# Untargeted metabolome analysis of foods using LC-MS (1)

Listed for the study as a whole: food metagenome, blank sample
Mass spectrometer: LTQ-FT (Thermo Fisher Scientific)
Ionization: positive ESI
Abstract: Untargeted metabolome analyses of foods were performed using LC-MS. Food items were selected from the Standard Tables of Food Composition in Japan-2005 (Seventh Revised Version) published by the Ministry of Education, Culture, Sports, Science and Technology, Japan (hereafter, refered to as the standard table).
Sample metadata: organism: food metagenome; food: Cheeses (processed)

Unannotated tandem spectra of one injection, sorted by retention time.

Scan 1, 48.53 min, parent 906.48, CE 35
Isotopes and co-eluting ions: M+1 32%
326.1436/2.02 491.3074/15.80 492.3071/3.02 570.3434/5.38 641.4118/2.83 735.4069/100.00 736.4081/35.96 740.3747/29.42 741.4972/10.07 887.4182/2.05.

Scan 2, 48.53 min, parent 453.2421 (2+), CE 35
165.9768/13.98 245.0413/3.12 265.2025/3.91 368.1927/5.02 370.6703/5.58 387.2816/5.35 415.2494/35.38 444.2914/2.92 491.3866/42.75 512.3182/3.13 570.3837/3.99 641.3361/12.67 735.4924/12.21 740.3789/100.00 741.2996/2.38.

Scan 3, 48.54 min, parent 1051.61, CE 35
362.9070/14.88 393.2094/17.40 427.3378/30.35 532.5691/26.71 565.7822/29.35 619.2860/24.04 635.6801/10.83 644.2650/24.11 677.4830/53.52 688.3831/40.50 701.4142/69.73 768.6313/23.96 783.8909/100.00 806.6956/20.67 833.5514/13.39 847.5596/28.00 935.7692/13.44 980.9512/73.63 999.0574/17.42 999.8701/25.93 1008.9946/93.51 1015.9982/62.99 1024.4438/18.74 1033.7902/85.06.

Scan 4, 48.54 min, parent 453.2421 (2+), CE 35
166.0453/12.72 265.0426/3.08 356.7634/2.13 368.7510/2.11 370.7906/9.25 387.3545/7.51 394.2532/2.14 415.2327/39.01 416.1902/8.48 444.2469/3.94 491.2647/53.12 492.3879/10.25 512.2712/2.65 570.4084/2.68 641.3989/11.19 642.4188/4.28 735.4387/13.21 736.4544/5.81 740.4385/100.00 741.3961/42.11.

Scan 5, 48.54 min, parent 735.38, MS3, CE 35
227.1001/6.30 326.1463/26.76 425.3057/10.89 453.1765/4.50 471.2755/14.28 473.2347/3.88 491.3048/100.00 542.3661/15.19 552.3226/3.89 570.3570/98.34 638.4454/3.47 717.4960/7.02.

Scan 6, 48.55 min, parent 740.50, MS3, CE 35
308.3850/3.95 326.3225/14.89 370.3882/2.93 379.0201/7.00 387.1689/7.17 397.4172/3.75 415.3174/8.20 425.3895/35.91 428.2277/3.01 453.2141/29.44 460.5619/3.44 468.4338/5.99 469.4185/5.90 471.2697/23.58 478.3836/7.75 481.2221/4.54 486.1639/3.11 488.1985/3.26 496.4432/31.15 514.3030/12.30 542.4122/10.67 552.0778/21.40 552.7247/3.11 556.7317/2.74 570.3552/43.80 572.5258/6.87 595.2224/8.86 597.8961/7.58 598.6098/3.03 623.3310/17.38 641.4095/18.23 669.4572/34.45 695.5012/10.41 704.5217/8.75 712.4725/100.00 722.4677/78.22.

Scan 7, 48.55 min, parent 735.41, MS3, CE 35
227.1338/10.58 265.1295/2.10 326.2416/30.05 425.3889/8.64 453.1887/8.87 471.2169/11.80 473.2923/2.69 491.3495/100.00 542.2329/12.67 552.3033/5.08 570.3752/89.75 638.4724/3.71 717.4175/6.28.

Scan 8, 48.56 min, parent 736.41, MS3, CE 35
217.1514/2.53 227.0622/10.14 326.0972/26.12 327.1953/23.52 344.1992/2.43 425.2825/5.17 426.2634/9.41 453.2249/2.91 454.2538/5.82 471.1328/5.36 472.2087/12.81 473.3727/4.79 491.2853/68.16 492.3092/100.00 542.2878/5.18 543.3779/9.48 553.2672/5.64 570.4146/44.48 571.4680/83.74 639.2615/3.07 718.4064/9.48.

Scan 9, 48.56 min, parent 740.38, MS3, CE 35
217.2026/3.95 227.0393/4.77 326.1202/8.01 343.6810/4.44 374.2300/3.49 379.2925/3.74 387.3805/4.19 397.2761/8.50 415.2593/11.60 425.1810/20.47 443.5242/3.52 451.4032/4.80 453.1975/19.75 469.2194/3.81 471.2072/32.25 478.4798/8.82 481.3307/8.24 496.3181/44.02 514.3620/10.48 524.3716/6.52 542.3848/15.22 552.2871/16.96 570.3581/35.23 572.5060/8.40 595.5373/10.61 598.5300/14.93 611.3953/7.06 623.2934/26.81 625.2535/7.57 641.4119/33.40 643.1707/7.22 669.4158/20.48 694.7855/3.66 704.5705/8.18 712.4841/100.00 722.4752/77.05.

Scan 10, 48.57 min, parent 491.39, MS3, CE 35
199.0936/6.94 227.0536/58.69 265.2279/10.15 297.9866/2.22 326.1697/100.00 445.3664/3.21 473.2970/11.00.

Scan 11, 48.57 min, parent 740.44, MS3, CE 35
217.1329/3.75 298.2245/5.94 326.1463/17.75 334.2422/5.68 352.2846/3.89 354.1008/4.55 381.2855/9.84 387.2055/5.80 397.4921/8.21 415.2752/8.76 425.3059/15.45 453.2338/35.35 468.6910/8.49 471.2742/37.92 478.2283/10.24 481.5098/5.01 486.3668/6.72 496.3507/37.52 514.3829/17.08 527.5706/8.02 542.2953/26.39 552.4288/33.52 570.2151/35.06 572.3760/3.63 593.4890/3.72 598.4206/15.94 623.4082/13.43 625.5482/3.66 641.4885/19.96 643.4194/11.30 651.0532/9.01 669.3282/21.17 695.1716/10.17 704.3261/3.88 712.4847/100.00 722.4194/64.79.

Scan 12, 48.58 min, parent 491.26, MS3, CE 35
199.0455/13.98 227.1346/61.13 265.0336/7.93 298.1348/2.52 326.0759/100.00 394.3562/2.59 473.2968/10.49.

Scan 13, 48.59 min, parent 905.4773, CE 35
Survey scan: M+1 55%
491.3956/12.76 570.3922/6.05 735.3649/100.00 740.3909/28.00 887.5159/2.81.

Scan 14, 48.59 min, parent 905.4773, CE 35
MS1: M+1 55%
326.1324/2.23 491.3041/16.17 492.2957/4.22 570.3688/6.28 571.3161/3.28 735.4116/100.00 736.4069/56.64 740.4221/29.64 741.4061/13.79 887.4594/2.31.

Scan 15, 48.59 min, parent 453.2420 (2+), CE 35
165.9655/12.30 245.0683/3.29 265.2241/2.77 368.2827/3.09 370.7054/6.23 387.1885/6.09 415.2724/36.79 491.3240/46.97 512.3520/2.03 570.3676/4.17 641.3447/12.72 735.5280/11.02 740.4066/100.00.

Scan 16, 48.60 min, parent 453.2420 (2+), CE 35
166.0724/17.14 245.0131/2.25 265.0843/2.36 368.2558/5.22 370.7647/6.83 387.2336/5.63 415.1633/50.39 416.2503/7.30 444.1931/4.63 491.2751/54.69 492.3425/12.15 512.3879/3.70 641.3820/14.60 735.3848/13.67 736.4250/3.95 740.3918/100.00 741.5027/31.62.

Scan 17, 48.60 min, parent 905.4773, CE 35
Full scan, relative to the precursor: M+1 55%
491.2633/8.89 492.2443/16.36 493.3961/6.10 570.3207/3.77 571.3270/8.07 572.4316/4.29 642.3866/3.37 735.5968/33.03 736.4747/100.00 737.4667/99.61 740.4753/10.45 741.4155/28.78 742.4282/25.46 888.5202/2.26 889.5506/2.58.

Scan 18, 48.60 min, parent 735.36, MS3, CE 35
227.0332/7.10 326.2114/30.69 425.3400/11.55 453.1870/6.51 471.3093/10.66 491.3295/100.00 542.4429/15.98 552.3391/3.46 570.3206/96.29 638.3702/3.90 717.4140/7.01.

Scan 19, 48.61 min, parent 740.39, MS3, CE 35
308.3816/3.39 326.0793/15.32 342.5233/3.92 356.3800/7.45 387.4656/5.84 397.2589/5.77 415.1907/6.64 425.3157/8.38 443.1384/3.88 445.2078/4.82 453.2308/8.56 468.3107/5.90 471.1771/18.87 478.2548/6.07 488.9489/3.96 496.1816/22.64 514.5091/3.63 524.3043/6.62 542.5577/3.43 552.2178/9.52 554.5438/4.38 570.4888/28.83 595.3548/3.27 598.3919/14.77 605.2952/3.63 623.4634/12.95 625.5024/4.27 641.3669/18.49 643.4256/6.27 651.5596/3.36 668.5285/3.24 669.3948/14.18 695.4337/6.46 704.3696/4.57 712.5358/100.00 722.3941/68.21.

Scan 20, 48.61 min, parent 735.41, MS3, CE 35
227.1317/7.10 264.9352/2.13 326.2074/17.33 425.3897/7.28 453.1932/7.26 471.4021/5.87 491.3331/100.00 542.3396/14.92 552.3385/4.08 570.2600/81.01 638.4288/2.50 717.4297/6.02.

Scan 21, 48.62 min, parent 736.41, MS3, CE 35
226.9431/8.64 228.0042/4.33 298.0720/2.90 326.1629/28.12 327.3325/19.53 343.2899/2.19 344.2636/2.66 425.3230/8.59 426.4617/7.23 453.2401/5.76 454.2336/2.94 471.3783/8.51 472.4618/4.04 474.2868/7.21 491.3149/59.72 492.3640/95.90 542.3153/5.59 543.5411/10.79 552.6747/2.01 570.3016/43.90 571.4462/100.00 639.4178/2.82 718.3303/9.64.

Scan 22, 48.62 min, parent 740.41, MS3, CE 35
226.9901/6.85 245.1064/4.06 308.1851/4.30 326.2711/13.29 359.2763/4.27 379.1993/4.97 397.3726/5.25 415.2066/10.00 425.3109/30.69 443.3703/3.84 453.1890/23.49 468.2206/6.85 471.3480/38.45 478.3097/13.90 481.3099/6.70 488.4388/5.69 496.2700/51.86 514.3404/16.98 524.3282/7.56 542.3547/17.20 552.2180/12.77 570.3249/62.84 572.2791/3.62 595.3614/7.23 596.8812/3.26 598.4251/14.67 623.3135/25.27 625.3959/3.37 641.4684/26.12 643.3885/5.40 651.5358/6.92 669.4412/35.82 695.3676/12.68 704.5595/4.97 712.3727/100.00 722.4563/81.20.

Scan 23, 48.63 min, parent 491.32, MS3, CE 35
199.0198/8.62 227.0550/39.65 265.2140/7.85 297.9772/2.42 308.2794/3.74 326.1363/100.00 473.3759/10.22.

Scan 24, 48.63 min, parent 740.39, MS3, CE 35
227.0843/5.08 315.7213/5.44 326.1717/16.31 379.2979/4.61 381.3616/3.93 387.1880/7.94 397.2332/6.35 425.2761/43.14 443.2025/10.55 445.6208/4.04 453.1128/25.15 455.2739/4.88 468.2432/8.41 471.2567/29.32 478.4060/21.66 481.0812/4.81 496.3591/45.26 514.2601/12.93 542.3044/10.61 552.1351/8.54 554.1128/6.65 570.2271/52.69 572.2185/5.57 595.4304/6.24 597.2370/5.36 598.2828/18.80 623.3657/29.44 625.3555/4.57 641.4531/31.45 643.5976/5.71 651.6461/10.97 669.5125/31.76 695.2988/9.47 704.4498/10.68 712.5166/100.00 722.5156/74.51.

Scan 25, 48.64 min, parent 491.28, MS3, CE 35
154.0798/2.17 199.1176/12.01 227.0084/75.88 247.0323/4.40 265.2973/13.24 297.8238/3.21 308.1395/3.38 326.2023/100.00 344.2996/2.08 376.3577/2.69 394.2333/3.76 404.2887/4.83 445.4905/3.42 473.3304/8.49.

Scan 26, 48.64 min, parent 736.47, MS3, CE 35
227.0997/8.52 265.1970/2.09 326.0963/20.67 327.2098/16.96 425.1946/5.12 426.2825/5.98 453.3150/5.29 454.2113/4.52 471.2702/5.37 472.2652/11.99 474.3540/2.96 491.3053/52.64 492.2977/85.35 542.3747/7.24 543.3505/9.10 552.3950/2.20 570.4416/33.47 571.3389/100.00 638.9031/2.11 718.4024/12.20.

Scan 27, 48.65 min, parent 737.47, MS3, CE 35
218.1373/2.24 227.0023/4.97 228.0509/7.50 228.9093/3.91 246.0191/2.22 265.1336/2.08 326.1118/21.51 327.1899/24.37 328.2108/6.20 425.5060/5.38 430.4470/2.34 446.3539/2.27 453.2368/8.95 454.5125/5.58 455.4135/2.54 471.3014/9.03 472.3087/10.18 473.2936/12.57 491.3479/24.35 492.3303/79.88 493.3715/70.21 543.4482/5.86 544.3508/12.70 553.1075/3.83 554.3546/6.56 570.2119/11.66 571.3281/49.19 572.2949/100.00 640.2541/5.29 719.5178/14.20.

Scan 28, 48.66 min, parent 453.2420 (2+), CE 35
166.0918/12.93 245.1158/2.24 265.2431/3.27 368.1684/2.33 370.6424/6.98 387.2229/6.45 415.1693/33.72 444.1216/2.69 491.2459/45.58 512.4301/2.52 570.3420/3.52 641.3981/14.09 735.5119/13.01 740.3885/100.00 741.4282/3.42.

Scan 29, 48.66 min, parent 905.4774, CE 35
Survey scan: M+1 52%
491.2847/9.93 492.3125/13.29 493.3358/3.96 570.3281/3.33 571.4100/5.48 572.4991/2.38 642.2933/2.18 735.6202/33.42 736.4590/100.00 737.3741/63.92 740.4208/6.64 741.4688/32.79 742.4329/17.08 888.3996/3.05 889.5195/2.08.

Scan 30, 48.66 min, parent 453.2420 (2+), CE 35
165.9861/14.65 245.1990/3.30 265.1928/2.39 368.2366/3.40 370.6347/5.05 387.1644/6.98 415.1905/41.50 416.2824/8.89 444.3297/4.98 491.2881/51.03 492.2884/9.92 512.3138/3.30 570.3471/2.82 641.3708/11.98 642.4728/3.26 735.5290/11.60 736.5202/4.51 740.4396/100.00 741.4817/36.84.

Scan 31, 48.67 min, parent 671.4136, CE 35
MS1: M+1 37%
473.4296/100.00 588.8588/4.86 615.1340/3.39.

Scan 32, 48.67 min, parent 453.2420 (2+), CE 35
165.9534/16.20 171.1239/2.56 245.0756/3.30 265.2346/3.91 368.4834/4.06 370.8473/7.31 387.1993/6.80 394.2106/2.88 415.2084/45.00 416.2192/14.89 444.2310/4.74 444.9564/3.21 491.3013/55.91 492.2812/18.49 512.3284/4.15 638.3455/2.11 641.3349/11.69 642.3831/6.50 735.4715/12.37 736.4542/8.23 740.4047/100.00 741.3990/54.39 742.4099/7.12.

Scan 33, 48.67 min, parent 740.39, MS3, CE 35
226.9882/5.36 326.1449/4.85 351.2745/3.56 381.1114/5.31 387.1275/7.91 397.2982/6.89 415.3264/8.34 425.2845/27.76 443.2881/4.74 453.2650/16.24 468.3756/8.68 471.4084/25.32 478.3059/10.37 486.2288/3.46 488.4855/3.91 496.4514/37.94 512.6656/3.29 514.4337/11.07 524.4007/12.76 542.3856/19.12 552.1780/10.39 570.2762/43.33 595.3762/9.46 598.3665/10.05 623.3823/14.58 625.4212/5.86 641.4504/27.20 643.3019/7.94 651.4012/5.30 668.8756/3.43 669.5327/20.78 694.4618/3.79 695.6319/3.83 704.4916/6.00 712.4041/100.00 722.5118/61.82.

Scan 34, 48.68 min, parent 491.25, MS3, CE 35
199.0409/6.29 227.0797/50.05 265.1931/7.56 298.2155/2.12 326.1254/100.00 445.2902/3.55 473.3727/14.09.

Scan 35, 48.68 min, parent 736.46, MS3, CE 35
227.0332/10.46 326.1493/26.22 327.1147/17.38 425.3157/6.60 426.2461/12.93 444.3041/4.46 453.0095/3.52 454.2629/8.76 471.2094/7.87 472.3124/9.61 473.2867/2.17 491.3401/67.19 492.3881/100.00 542.3690/9.66 543.4656/10.59 553.3160/7.16 570.4354/29.27 571.3759/92.09 639.3803/8.03 690.2808/2.90 718.4445/16.05.

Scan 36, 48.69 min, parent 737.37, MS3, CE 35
227.1258/9.93 228.0765/5.44 229.0768/2.10 265.2247/2.25 266.2670/2.31 326.2092/22.17 327.2211/21.69 328.2162/10.63 425.4725/7.32 426.4031/12.78 427.4127/5.47 454.2817/7.50 455.4459/9.63 471.1971/9.00 472.2986/13.88 473.2456/8.67 474.3298/2.29 475.4394/2.17 491.2510/40.36 492.3055/91.06 493.3049/81.25 543.2838/9.52 544.4155/6.40 553.4057/4.31 554.4195/2.53 570.5873/21.61 571.3745/66.31 572.3903/100.00 639.4501/3.01 640.4834/6.20 719.3629/10.25.

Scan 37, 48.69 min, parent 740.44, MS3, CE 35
226.7848/3.06 244.1692/2.93 245.1095/6.26 326.2263/10.43 351.2329/3.02 379.3559/4.07 397.1713/9.14 415.2103/9.42 425.3249/27.44 443.3563/3.40 453.1725/9.30 468.6544/2.87 469.4768/4.69 471.3578/24.65 478.2248/6.98 481.2383/8.21 496.3438/38.38 514.3798/12.57 524.0942/5.41 542.3546/9.94 552.2079/15.26 570.3547/38.06 572.2729/4.10 595.4081/3.56 598.5043/18.25 611.4135/3.57 623.4545/19.84 625.2712/9.66 641.3821/24.29 643.4149/4.12 651.3627/2.95 669.4581/12.63 695.5499/4.24 704.3898/3.57 712.4032/100.00 722.4525/69.73.

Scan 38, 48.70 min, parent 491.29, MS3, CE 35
199.1055/5.96 227.0547/54.20 265.1084/12.21 298.0140/3.09 326.1728/100.00 445.3456/2.21 473.3606/7.22.

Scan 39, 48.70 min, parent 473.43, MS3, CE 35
194.9061/3.29 216.8714/6.49 245.0341/44.09 262.1280/2.28 279.1786/30.27 342.2834/41.70 358.1848/4.06 360.2764/66.41 376.2809/100.00 386.3870/7.39 404.4870/3.42 427.4457/12.98 455.4206/20.53.

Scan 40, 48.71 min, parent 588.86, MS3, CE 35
212.1767/8.85 270.3260/27.56 339.1258/17.02 355.0356/9.19 462.8763/14.84 467.0310/20.91 498.5026/14.42 532.3375/100.00 533.3818/3.75 533.9883/9.57 566.4857/13.45 574.8442/11.60.
